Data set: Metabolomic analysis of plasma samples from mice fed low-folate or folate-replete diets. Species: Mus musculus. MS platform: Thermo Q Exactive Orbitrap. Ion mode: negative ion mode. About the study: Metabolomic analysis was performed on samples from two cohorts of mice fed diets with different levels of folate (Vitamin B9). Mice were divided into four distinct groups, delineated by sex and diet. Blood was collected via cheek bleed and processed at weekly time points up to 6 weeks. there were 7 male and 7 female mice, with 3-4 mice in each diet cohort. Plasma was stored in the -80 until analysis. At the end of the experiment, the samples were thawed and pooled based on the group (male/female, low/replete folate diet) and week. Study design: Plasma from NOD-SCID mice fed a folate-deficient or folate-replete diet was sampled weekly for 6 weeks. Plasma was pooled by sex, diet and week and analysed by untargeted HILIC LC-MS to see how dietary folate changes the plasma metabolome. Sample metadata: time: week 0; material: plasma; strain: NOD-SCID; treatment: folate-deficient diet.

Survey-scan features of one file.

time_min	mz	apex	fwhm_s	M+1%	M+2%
9.62	199.000	5.4e4	113	-	-
9.62	314.041	5.4e4	8	-	-
9.64	265.020	8.3e4	13	-	-
9.64	216.811	7.4e4	15	-	-
9.64	215.812	5.7e4	16	-	-
9.64	266.995	5.7e4	13	-	-
9.64	218.807	5.5e4	11	-	-
9.64	301.059	5.4e4	13	-	-
9.64	134.047	5.4e4	47	-	-
9.64	269.965	4.0e4	7	-	-
9.66	145.051	2.4e5	12	-	-
9.66	99.045	1.1e5	11	-	-
9.66	218.811	7.7e4	18	-	-
9.66	94.982	7.5e4	14	-	-
9.66	871.596	6.4e4	116	-	-
9.66	449.109	5.1e4	6	-	-
9.66	253.057	5.0e4	26	-	-
9.66	276.027	4.5e4	13	-	-
9.66	312.732	4.0e4	61	-	-
9.68	225.100	2.2e5	12	-	-
9.68	214.811	5.0e4	13	-	-
9.68	313.114	4.2e4	6	-	-
9.70	299.025	1.3e5	15	-	-
9.70	166.030	8.1e4	11	-	-
9.70	144.067	7.5e4	16	-	-
9.72	324.094	4.6e5	12	13	-
9.72	275.023	3.1e5	14	-	-
9.72	597.936	1.2e5	19	66	-
9.72	319.028	9.4e4	14	-	-
9.72	377.003	8.7e4	22	-	-
9.72	239.066	8.4e4	9	-	-
9.72	321.131	6.5e4	11	-	-
9.72	122.968	4.9e4	13	-	-
9.72	448.200	4.6e4	13	-	-
9.72	207.037	4.5e4	12	-	-
9.74	243.063	1.7e5	12	-	-
9.74	199.073	1.1e5	11	-	-
9.74	329.031	1.1e5	11	-	-
9.74	174.955	8.9e4	16	-	-
9.74	176.044	6.0e4	14	-	-
9.74	265.148	6.0e4	58	-	-
9.74	898.915	5.7e4	19	-	-
9.74	156.944	5.2e4	16	-	-
9.76	208.935	4.9e5	18	-	-
9.76	204.052	2.1e5	11	-	-
9.76	210.932	1.9e5	18	-	-
9.76	251.032	1.9e5	8	-	-
9.76	286.912	1.7e5	16	-	-
9.76	180.031	1.2e5	9	-	-
9.76	261.073	1.1e5	12	-	-
9.76	232.047	8.3e4	11	-	-
9.76	86.025	8.1e4	15	-	-
9.76	337.968	7.5e4	6	-	-
9.76	144.028	7.3e4	8	-	-
9.76	155.947	7.1e4	15	-	-
9.76	292.892	6.6e4	9	-	-
9.76	236.106	6.3e4	66	-	-
9.76	136.041	6.0e4	15	-	-
9.76	310.903	5.4e4	11	-	-
9.76	268.902	4.6e4	14	-	-
9.76	255.039	4.2e4	7	-	-
9.76	221.155	4.1e4	21	-	-
9.78	232.925	5.2e5	12	-	-
9.78	293.176	3.1e5	83	22	-
9.78	231.060	3.0e5	6	-	-
9.78	597.602	1.6e5	20	-	-
9.78	161.057	1.3e5	12	-	-
9.78	235.067	1.1e5	8	-	-
9.78	272.087	1.0e5	9	-	-
9.78	288.909	6.7e4	18	-	-
9.78	308.043	5.8e4	8	-	-
9.78	297.083	5.6e4	11	-	-
9.78	447.949	5.1e4	13	-	-
9.78	395.014	4.8e4	14	-	-
9.78	208.009	4.8e4	7	-	-
9.78	136.992	4.6e4	55	-	-
9.80	237.125	3.4e5	61	12	-
9.80	265.083	2.5e5	11	-	-
9.80	282.008	1.7e5	8	-	-
9.80	288.106	1.6e5	8	-	-
9.80	898.414	1.5e5	16	-	-
9.80	175.062	1.4e5	14	-	-
9.80	447.094	1.4e5	13	28	-
9.80	238.109	1.3e5	68	-	-
9.80	355.979	1.3e5	8	-	-
9.80	173.958	1.2e5	20	-	-
9.80	446.153	9.7e4	9	-	-
9.80	262.057	8.2e4	9	-	-
9.80	337.079	7.9e4	18	-	-
9.80	233.925	7.9e4	12	-	-
9.80	279.000	6.9e4	7	-	-
9.80	148.062	6.6e4	13	-	-
9.80	388.015	6.0e4	8	-	-
9.80	234.922	5.9e4	14	-	-
9.80	279.998	5.3e4	8	-	-
9.80	116.047	5.2e4	7	-	-
9.80	292.085	5.1e4	7	-	-
9.80	209.935	5.0e4	18	-	-
9.80	182.013	4.8e4	6	-	-
9.82	170.997	4.5e5	60	-	-
9.82	340.068	3.4e5	12	17	-
9.82	214.833	3.4e5	99	-	-
9.82	139.007	3.2e5	49	-	-
9.82	77.029	1.1e5	9	-	-
9.82	218.067	8.9e4	16	-	-
9.82	307.115	7.9e4	11	-	-
9.82	907.900	6.6e4	19	87	-
9.82	857.525	6.5e4	26	48	-
9.82	236.031	5.7e4	8	-	-
9.82	72.009	4.8e4	9	-	-
9.82	201.077	4.6e4	44	-	-
9.82	277.057	4.5e4	14	-	-
9.82	295.094	4.4e4	14	-	-
9.82	302.056	4.1e4	5	-	-
9.84	382.101	4.8e5	9	-	-
9.84	140.072	9.8e4	81	-	-
9.84	329.125	9.2e4	62	-	-
9.84	238.040	8.3e4	9	-	-
9.84	273.071	5.6e4	7	-	-
9.84	146.039	5.3e4	9	-	-
9.84	211.098	4.1e4	43	-	-
9.84	406.903	4.1e4	28	-	-
9.86	266.067	3.9e5	9	-	-
9.86	242.997	2.8e5	26	-	-
9.86	189.041	1.4e5	13	-	-
9.86	200.057	1.1e5	12	-	-
9.86	301.113	9.5e4	8	-	-
9.86	293.043	7.7e4	9	-	-
9.86	271.057	7.3e4	11	-	-
9.86	234.062	5.9e4	12	-	-
9.86	326.026	5.6e4	22	-	-
9.86	233.067	4.9e4	29	-	-
9.86	342.120	4.8e4	7	-	-
9.88	191.057	1.6e5	26	-	-
9.88	194.906	1.1e5	64	-	-
9.88	397.989	9.8e4	10	-	-
9.88	203.057	9.8e4	18	-	-
9.88	162.077	9.6e4	9	-	-
9.88	129.033	8.7e4	10	-	-
9.88	309.081	7.3e4	19	-	-
9.88	404.003	5.1e4	8	-	-
9.88	199.098	5.1e4	51	-	-
9.88	556.168	4.4e4	12	-	-
9.88	389.145	4.2e4	7	-	-
9.88	307.104	4.1e4	21	-	-
9.88	208.021	4.0e4	13	-	-
9.89	168.028	2.8e5	13	-	-
9.89	321.086	1.8e5	12	-	-
9.89	321.096	1.5e5	9	-	-
9.89	131.077	1.0e5	7	-	-
9.89	818.858	8.4e4	15	-	-
9.89	217.036	6.3e4	13	-	-
9.89	343.078	5.7e4	9	-	-
9.89	94.983	5.5e4	8	-	-
9.89	371.099	5.3e4	9	-	-
9.89	354.153	5.2e4	12	-	-
9.89	327.109	5.0e4	7	-	-
9.89	494.177	4.8e4	9	-	-
9.89	411.127	4.4e4	7	-	-
9.91	151.057	4.0e5	10	-	-
9.91	102.056	3.7e5	12	-	-
9.91	107.067	2.0e5	10	-	-
9.91	315.082	1.2e5	9	-	-
9.91	488.163	8.7e4	10	-	-
9.91	174.080	7.1e4	6	-	-
9.91	281.015	6.5e4	14	-	-
9.91	320.012	6.3e4	13	-	-
9.91	178.044	4.5e4	13	-	-
9.91	371.155	4.2e4	12	-	-
9.91	349.126	4.0e4	7	-	-
9.93	343.124	4.2e5	9	16	-
9.93	306.077	4.2e5	34	-	-
9.93	257.126	2.9e5	12	-	-
9.93	157.062	1.7e5	13	-	-
9.93	299.104	1.6e5	13	-	-
9.93	132.080	1.4e5	12	-	-
9.93	568.246	1.1e5	9	20	-
9.93	213.100	9.4e4	10	-	-
9.93	321.142	8.0e4	8	-	-
9.93	133.046	6.9e4	9	-	-
9.93	151.063	6.6e4	9	-	-
9.93	327.156	6.2e4	7	-	-
9.93	214.069	5.9e4	12	-	-
9.93	269.076	5.2e4	9	-	-
9.95	349.138	3.0e5	9	-	-
9.95	385.177	2.1e5	12	20	-
9.95	365.106	1.9e5	10	-	-
9.95	175.086	1.4e5	9	-	-
9.95	212.045	1.0e5	14	-	-
9.95	387.141	7.9e4	10	-	-
9.95	182.059	6.5e4	16	-	-
9.95	562.185	5.7e4	8	-	-
9.95	582.255	5.3e4	7	-	-
9.95	408.021	4.9e4	12	-	-
9.95	819.359	4.6e4	19	-	-
9.95	111.045	4.2e4	41	-	-
9.95	267.012	4.1e4	12	-	-
9.97	177.041	4.9e5	14	-	-
9.97	348.054	3.5e5	14	10	-
9.97	212.835	3.4e5	104	-	-
9.97	185.057	2.0e5	11	-	-
9.97	516.205	1.8e5	13	21	-
9.97	216.831	1.5e5	100	-	-
9.97	426.032	1.0e5	13	-	-
9.97	203.068	9.8e4	11	-	-
9.97	260.089	9.4e4	9	-	-
9.97	155.035	6.6e4	15	-	-
9.97	356.040	6.3e4	8	-	-
9.97	343.112	5.4e4	9	-	-
9.99	393.149	1.3e5	11	-	-
9.99	268.050	6.2e4	8	-	-
9.99	156.067	5.5e4	12	-	-
9.99	328.059	5.0e4	15	-	-
9.99	230.046	5.0e4	15	-	-
9.99	178.060	4.1e4	12	-	-
10.01	283.105	4.0e5	12	14	-
10.01	300.050	2.6e5	13	-	-
10.01	236.063	1.4e5	18	-	-
10.01	307.081	5.3e4	33	-	-
10.03	187.025	2.3e5	11	-	-
10.03	329.109	6.9e4	9	-	-
10.03	190.018	6.4e4	32	-	-
10.03	305.087	5.6e4	11	-	-
10.03	357.140	4.7e4	7	-	-
10.03	175.038	4.6e4	9	-	-
10.05	334.119	1.4e5	7	-	-
10.05	251.004	1.2e5	11	-	-
10.05	267.072	1.1e5	28	-	-
10.05	356.101	5.4e4	7	-	-
10.05	265.057	4.4e4	8	-	-
10.05	302.035	4.3e4	18	-	-
10.07	115.040	2.9e5	16	-	-
10.07	186.041	1.6e5	13	-	-
10.07	115.004	1.4e5	16	-	-
10.07	328.982	6.0e4	9	-	-
10.09	297.071	1.6e5	7	-	-
10.09	139.045	1.1e5	11	-	-
10.09	182.044	6.8e4	9	-	-
10.09	194.005	4.5e4	8	-	-
10.09	368.085	4.4e4	12	-	-
10.11	136.038	3.7e5	11	-	-
10.11	92.048	3.7e5	11	-	-
10.11	159.023	3.3e5	11	-	-
10.11	119.017	2.0e5	11	-	-
10.11	136.044	1.9e5	11	-	-
10.11	154.012	1.8e5	11	-	-
10.11	292.061	1.6e5	8	-	-
10.11	388.984	1.3e5	9	-	-
10.11	199.015	9.4e4	11	-	-
10.11	624.148	8.6e4	22	-	-
10.11	251.079	7.9e4	13	-	-
10.11	174.997	4.3e4	9	-	-
10.13	133.027	1.5e5	11	-	-
10.13	119.030	9.4e4	11	-	-
10.13	331.037	9.0e4	8	-	-
10.13	474.147	6.3e4	11	-	-
10.13	137.036	6.2e4	9	-	-
10.13	290.100	4.2e4	17	-	-
10.15	142.051	3.8e5	11	-	-
10.15	479.158	1.4e5	11	-	-
10.15	78.959	8.7e4	24	-	-
10.15	383.974	6.8e4	11	-	-
10.15	513.123	5.4e4	9	-	-
10.15	311.007	5.1e4	11	-	-
10.15	100.041	4.9e4	22	-	-
10.15	204.052	4.5e4	26	-	-
10.15	304.014	4.2e4	11	-	-
10.17	229.012	3.4e5	12	-	-
10.17	326.962	3.2e5	9	10	8
10.17	248.984	2.8e5	9	-	-
10.17	156.031	2.0e5	11	-	-
10.17	212.963	1.7e5	9	-	-
10.17	264.041	1.2e5	11	-	-
10.17	154.999	6.8e4	9	-	-
10.17	344.973	5.1e4	5	-	-
10.17	261.150	4.4e4	48	-	-
10.17	343.021	4.2e4	8	-	-
10.17	386.929	4.2e4	6	-	-
10.17	219.172	4.2e4	73	-	-
10.17	365.003	4.2e4	6	-	-
10.17	334.948	4.1e4	9	-	-
10.17	317.056	4.0e4	11	-	-
10.19	192.989	1.7e5	11	-	-
10.19	202.036	1.3e5	9	-	-
10.19	205.072	1.2e5	13	-	-
10.19	286.003	7.9e4	13	-	-
10.19	254.034	7.5e4	9	-	-
10.19	240.001	6.9e4	13	-	-
10.19	404.939	6.3e4	9	-	-
10.19	74.025	6.2e4	39	-	-
10.19	168.837	6.0e4	13	-	-
10.19	243.049	4.5e4	18	-	-
10.21	268.086	3.2e5	11	25	-
10.21	377.086	5.0e4	12	-	-
10.21	252.956	4.8e4	8	-	-
10.21	209.013	4.8e4	19	-	-
10.21	220.808	4.2e4	27	-	-
10.23	286.912	1.3e5	20	-	-
10.23	147.041	6.0e4	9	-	-
10.23	316.982	5.5e4	9	-	-
10.25	73.030	2.5e5	21	-	-
10.25	210.932	1.1e5	28	-	-
10.25	157.015	6.9e4	20	-	-
10.25	288.909	5.8e4	21	-	-
10.25	116.929	5.0e4	72	-	-
10.27	208.935	2.6e5	22	-	-
10.27	164.057	2.3e5	13	-	-
10.27	176.057	1.8e5	8	-	-
10.27	292.892	1.7e5	24	-	-
10.27	310.903	9.7e4	25	-	-
10.27	277.057	7.1e4	20	-	-
10.27	278.001	5.2e4	17	-	-
10.27	411.091	4.2e4	19	-	-
10.29	173.958	2.7e5	26	17	-
10.29	174.955	1.8e5	24	-	-
10.31	296.087	4.1e5	12	11	-
10.31	256.094	1.2e5	11	-	-
10.31	318.069	1.1e5	12	-	-
10.31	648.202	6.1e4	17	30	-
10.31	312.061	4.7e4	12	-	-
10.33	166.015	2.0e5	9	-	-
10.33	156.944	1.1e5	30	-	-
10.33	122.025	1.1e5	11	-	-
10.33	234.922	7.3e4	24	-	-
10.33	377.205	7.0e4	7	-	-
10.33	162.041	4.7e4	18	-	-
10.33	190.036	4.0e4	28	-	-
10.35	185.057	4.3e5	11	8	-
10.35	210.029	2.0e5	9	-	-
10.35	225.050	1.5e5	9	-	-
10.35	232.011	9.2e4	12	-	-
10.35	296.039	8.1e4	14	-	-
10.35	357.105	6.9e4	17	-	-
10.35	141.067	6.9e4	12	-	-
10.35	181.015	5.0e4	12	-	-
10.37	203.068	5.3e5	11	8	-
10.37	96.978	1.9e5	111	-	-
10.37	112.041	1.3e5	21	-	-
10.37	133.014	1.2e5	13	-	-
10.37	292.768	5.2e4	66	-	-
10.39	103.004	1.6e5	13	-	-
10.39	178.072	9.0e4	11	-	-
10.41	175.025	5.2e5	9	8	-
10.41	336.899	1.6e5	44	30	19
10.41	155.947	1.3e5	26	19	-
10.41	233.925	9.9e4	24	-	-
10.41	328.982	7.9e4	9	-	-
10.41	134.973	6.7e4	34	-	-
10.41	325.114	6.5e4	12	-	-
10.41	204.914	4.8e4	33	-	-
10.42	222.008	1.7e5	11	-	-
10.42	251.004	1.3e5	11	-	-
10.42	168.991	1.2e5	11	-	-
10.42	341.089	7.7e4	12	-	-
10.42	324.946	5.9e4	9	-	-
10.42	246.969	5.8e4	12	-	-
10.42	317.111	5.4e4	11	-	-
10.44	76.970	5.3e5	230	-	-
10.44	188.940	6.3e4	30	-	-
10.44	406.903	4.7e4	36	-	-
10.46	171.042	1.0e5	11	-	-
10.46	258.039	7.9e4	12	-	-
10.46	280.903	5.3e4	34	-	-
10.46	140.978	4.4e4	39	-	-
10.48	258.921	2.6e5	43	-	-
10.48	198.955	1.7e5	72	-	-
10.48	260.024	1.2e5	12	-	-
10.48	276.932	7.9e4	43	-	-
10.48	298.914	7.1e4	33	28	-
10.48	358.881	5.7e4	27	-	-
10.48	211.034	5.6e4	7	-	-
10.48	220.937	4.8e4	39	-	-
10.48	287.137	4.8e4	12	-	-
10.48	335.903	4.5e4	43	-	-
10.48	320.896	4.3e4	31	-	-
10.50	145.015	4.8e5	8	-	-
10.50	206.047	7.0e4	39	-	-
10.50	257.925	6.8e4	39	-	-
10.50	228.932	5.8e4	30	-	-
10.50	180.958	4.9e4	33	-	-
10.52	162.960	9.1e4	28	-	-
10.52	197.958	5.6e4	44	-	-
10.52	259.921	5.4e4	43	-	-
10.52	222.916	4.8e4	25	-	-
10.52	140.966	4.4e4	37	-	-
10.54	390.982	3.9e5	21	14	7
10.54	274.003	1.6e5	13	-	-
10.54	194.940	1.1e5	33	-	-
10.54	284.974	1.1e5	18	-	-
10.54	188.986	8.0e4	17	-	-
10.54	206.997	5.4e4	11	-	-
10.54	74.994	5.2e4	52	-	-
10.54	134.961	4.7e4	34	-	-
10.56	111.009	4.7e5	19	6	-
10.56	203.835	3.2e5	108	-	-
10.56	85.030	3.2e5	23	-	-
10.56	99.009	3.0e5	23	-	-
10.56	442.963	2.6e5	19	17	11
10.56	253.050	2.1e5	12	-	-
10.56	207.830	1.6e5	107	-	-
